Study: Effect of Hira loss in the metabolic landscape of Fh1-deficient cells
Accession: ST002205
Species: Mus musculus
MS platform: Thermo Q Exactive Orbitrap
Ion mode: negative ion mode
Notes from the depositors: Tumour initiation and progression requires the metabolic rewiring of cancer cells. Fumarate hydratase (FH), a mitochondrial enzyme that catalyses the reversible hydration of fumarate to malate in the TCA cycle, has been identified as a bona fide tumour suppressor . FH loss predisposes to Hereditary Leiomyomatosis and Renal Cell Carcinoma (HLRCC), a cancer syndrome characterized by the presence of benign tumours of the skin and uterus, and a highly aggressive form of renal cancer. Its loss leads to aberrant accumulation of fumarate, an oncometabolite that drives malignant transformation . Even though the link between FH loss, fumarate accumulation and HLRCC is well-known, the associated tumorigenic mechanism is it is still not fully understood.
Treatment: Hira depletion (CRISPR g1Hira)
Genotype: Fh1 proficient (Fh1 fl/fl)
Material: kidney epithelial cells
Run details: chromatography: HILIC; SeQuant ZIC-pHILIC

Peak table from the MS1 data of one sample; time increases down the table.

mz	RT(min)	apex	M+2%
485.800	16.96	5.7e5	-
325.868	16.96	4.9e5	-
700.712	16.96	4.6e5	-
638.738	16.96	4.5e5	-
187.935	16.96	4.5e5	-
493.787	16.96	4.5e5	-
399.831	16.96	4.2e5	-
619.746	16.96	3.7e5	-
375.846	16.96	3.6e5	-
596.747	16.96	3.5e5	-
253.907	16.96	3.5e5	-
662.719	16.96	3.3e5	-
481.810	16.96	3.2e5	-
364.363	16.96	3.2e5	-
342.884	16.96	2.5e5	-
77.721	16.96	2.5e5	-
702.709	16.96	2.3e5	-
494.818	16.96	2.2e5	-
497.805	16.96	2.1e5	-
600.782	16.96	2.0e5	-
678.692	16.96	1.9e5	-
181.948	16.96	1.7e5	-
410.835	16.98	1.1e6	-
570.730	16.98	8.8e5	-
440.804	16.98	7.4e5	-
161.958	16.98	6.7e5	-
782.658	16.98	6.5e5	-
676.694	16.98	5.7e5	-
610.722	16.98	5.3e5	-
379.835	16.98	5.0e5	-
206.929	16.98	4.8e5	-
490.782	16.98	4.8e5	-
266.914	16.98	4.0e5	-
360.837	16.98	3.1e5	-
586.703	16.98	3.1e5	-
180.952	16.98	2.9e5	-
534.772	16.98	2.8e5	-
510.791	16.98	2.8e5	-
518.798	16.98	2.8e5	-
716.685	16.98	2.7e5	-
119.002	16.98	2.6e5	-
572.728	16.98	2.5e5	-
309.873	16.98	2.5e5	-
158.950	16.98	2.3e5	-
290.895	16.98	2.3e5	-
328.868	16.98	2.2e5	-
612.720	16.98	2.2e5	-
386.848	16.98	2.2e5	-
616.755	16.98	2.2e5	-
744.703	16.98	2.2e5	-
412.833	16.98	1.8e5	-
310.897	16.98	1.8e5	-
668.705	16.98	1.6e5	-
632.729	16.98	1.5e5	-
198.963	16.98	1.5e5	-
81.714	16.98	1.4e5	-
388.853	16.99	6.4e5	-
285.876	16.99	4.2e5	-
202.941	16.99	3.8e5	-
166.937	16.99	3.6e5	-
466.763	16.99	2.8e5	-
798.632	16.99	2.7e5	-
692.667	16.99	2.4e5	-
654.711	16.99	2.3e5	-
407.815	16.99	2.2e5	-
322.842	16.99	2.2e5	-
506.755	16.99	2.0e5	-
428.807	16.99	1.8e5	-
184.947	16.99	1.7e5	-
196.906	16.99	1.6e5	-
320.844	17.01	1.1e6	-
194.908	17.01	1.0e6	-
140.940	17.01	8.3e5	-
426.809	17.01	7.3e5	-
398.793	17.01	6.9e5	-
358.800	17.01	5.5e5	-
504.758	17.01	5.2e5	-
548.748	17.01	4.9e5	-
404.827	17.01	4.7e5	-
238.860	17.01	4.3e5	-
238.898	17.01	4.1e5	-
282.888	17.01	3.3e5	-
74.968	17.01	2.9e5	-
244.932	17.01	2.2e5	-
400.791	17.01	2.2e5	-
260.906	17.01	2.0e5	-
224.922	17.01	1.9e5	-
488.810	17.01	1.8e5	-
564.721	17.01	1.7e5	-
480.739	17.01	1.7e5	-
341.842	17.01	1.4e5	-
362.829	17.01	1.3e5	-
300.873	17.01	1.2e5	-
301.850	17.01	1.1e5	-
594.773	17.01	1.1e5	-
264.877	17.01	1.1e5	-
588.702	17.01	1.0e5	-
218.927	17.01	1.0e5	-
670.685	17.01	1.0e5	-
97.984	17.03	5.6e5	-
278.852	17.03	5.5e5	-
141.974	17.03	3.5e5	-
163.937	17.03	2.9e5	-
156.914	17.03	2.4e5	-
420.801	17.03	1.4e5	-
201.946	17.03	1.1e5	-
501.773	17.03	1.1e5	-
282.904	17.03	1.1e5	-
224.884	17.03	1.1e5	-
382.845	17.03	9.2e4	-
216.916	17.05	5.2e5	-
240.890	17.05	3.4e5	-
200.904	17.05	3.1e5	-
118.952	17.05	2.9e5	-
174.918	17.05	2.7e5	-
336.818	17.05	2.2e5	-
298.862	17.05	1.3e5	-
100.965	17.05	1.3e5	-
182.923	17.05	8.6e4	-
172.926	17.07	1.7e5	-
296.857	17.07	1.6e5	-
256.864	17.07	1.3e5	-
136.962	17.07	1.3e5	-
183.966	17.07	1.1e5	-
254.872	17.07	9.0e4	-
100.989	17.09	1.2e5	-
200.958	17.09	8.3e4	-
206.047	17.11	2.2e5	-
134.926	17.11	1.4e5	-
250.037	17.13	1.1e5	-
134.047	17.13	1.1e5	-
125.900	17.13	1.0e5	-
78.959	17.17	2.7e5	-
219.186	17.17	8.3e4	-
154.037	17.21	1.4e5	-
101.981	17.21	9.8e4	-
93.035	17.25	1.0e6	-
169.850	17.25	1.7e5	-
139.007	17.29	3.7e5	-
167.852	17.29	1.2e5	-
80.965	17.31	2.2e5	-
125.900	17.33	9.1e4	-
76.970	17.41	2.8e5	-
93.035	17.45	9.7e5	-
78.959	17.45	2.9e5	-
146.966	17.46	3.4e5	-
78.919	17.46	2.1e5	-
195.906	17.46	1.4e5	-
116.929	17.48	5.5e5	-
125.900	17.48	8.5e4	-
338.989	17.52	9.0e4	-
266.741	17.54	9.0e4	-
264.909	17.56	1.2e5	-
78.959	17.58	2.7e5	-
116.929	17.62	5.7e5	-
154.948	17.62	2.8e5	-
444.200	17.70	1.5e5	-
140.920	17.76	1.4e5	-
129.092	17.78	8.7e5	-
76.970	17.78	3.2e5	-
78.919	17.78	2.4e5	-
93.035	17.80	9.8e5	-
224.916	17.82	1.6e5	-
87.009	17.84	2.6e5	-
116.929	17.96	5.6e5	-
232.925	18.06	1.9e5	-
129.033	18.08	1.6e5	-
154.948	18.10	3.6e5	-
103.999	18.14	2.0e5	-
139.007	18.16	7.4e5	-
173.958	18.16	2.2e5	-
194.906	18.17	8.8e5	-
85.029	18.17	2.8e5	-
195.051	18.25	1.0e5	-
93.035	18.27	8.9e5	-
94.993	18.27	7.1e5	-
125.900	18.27	8.2e4	-
73.029	18.29	3.9e5	-
78.959	18.33	2.2e5	-
139.007	18.35	7.7e5	-
156.909	18.35	1.4e5	-
174.955	18.41	1.5e5	-
78.959	18.45	2.3e5	-
165.020	18.47	4.2e5	-
129.033	18.47	1.7e5	-
139.007	18.49	8.8e5	-
154.948	18.51	4.0e5	-
133.014	18.53	2.4e5	-
116.929	18.57	6.4e5	-
80.917	18.63	2.8e5	-
80.965	18.63	2.4e5	-
174.947	18.65	1.5e5	-
170.997	18.67	9.9e5	-
172.026	18.67	9.1e4	-
219.187	18.67	9.0e4	-
139.007	18.69	9.7e5	-
93.035	18.75	9.8e5	-
147.030	18.75	4.8e5	-
235.954	18.77	2.0e5	-
142.917	18.79	1.3e5	-
